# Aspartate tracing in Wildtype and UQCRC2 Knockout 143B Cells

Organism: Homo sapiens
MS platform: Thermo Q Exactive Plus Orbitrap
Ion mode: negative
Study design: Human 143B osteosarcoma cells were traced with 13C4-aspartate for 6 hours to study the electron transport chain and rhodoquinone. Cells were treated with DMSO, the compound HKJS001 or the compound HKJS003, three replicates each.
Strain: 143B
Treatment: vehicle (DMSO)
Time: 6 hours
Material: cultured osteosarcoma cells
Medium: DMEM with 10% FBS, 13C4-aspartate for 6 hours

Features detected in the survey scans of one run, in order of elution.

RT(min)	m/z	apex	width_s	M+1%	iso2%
2.39	105.018	3.3e4	60	-	-
2.39	172.097	2.7e4	20	-	-
2.39	793.542	2.5e4	6	-	-
2.41	150.001	6.0e4	22	-	-
2.41	165.055	4.3e4	105	-	-
2.41	102.063	3.3e4	12	-	-
2.41	139.039	3.3e4	26	-	-
2.41	79.956	3.0e4	35	-	-
2.41	195.102	2.7e4	6	-	-
2.41	183.065	2.7e4	7	-	-
2.43	108.020	4.5e4	13	-	-
2.43	184.097	3.7e4	17	-	-
2.43	208.097	3.0e4	7	-	-
2.43	157.142	2.5e4	10	-	-
2.46	105.935	4.5e4	31	-	-
2.46	229.144	2.5e4	48	-	-
2.46	211.060	2.4e4	6	-	-
2.46	99.019	2.2e4	25	-	-
2.48	192.066	2.0e5	35	-	-
2.48	180.032	8.1e4	19	-	-
2.48	116.034	3.7e4	39	-	-
2.48	142.094	2.7e4	20	-	-
2.48	215.055	2.6e4	17	-	-
2.51	114.935	5.5e4	17	-	-
2.51	241.119	5.5e4	35	11	-
2.51	213.112	4.8e4	129	-	-
2.51	181.122	2.6e4	7	-	-
2.51	170.100	2.4e4	7	-	-
2.53	157.115	8.4e4	15	-	-
2.53	125.899	4.5e4	6	-	-
2.53	136.039	4.4e4	100	-	-
2.53	98.948	2.6e4	15	-	-
2.53	793.543	2.3e4	12	-	-
2.56	220.064	4.5e4	20	-	-
2.56	111.080	3.4e4	74	-	-
2.56	207.138	3.0e4	13	-	-
2.56	187.060	2.9e4	35	-	-
2.56	154.946	2.8e4	9	-	-
2.56	84.989	2.5e4	7	-	-
2.56	154.094	2.5e4	7	-	-
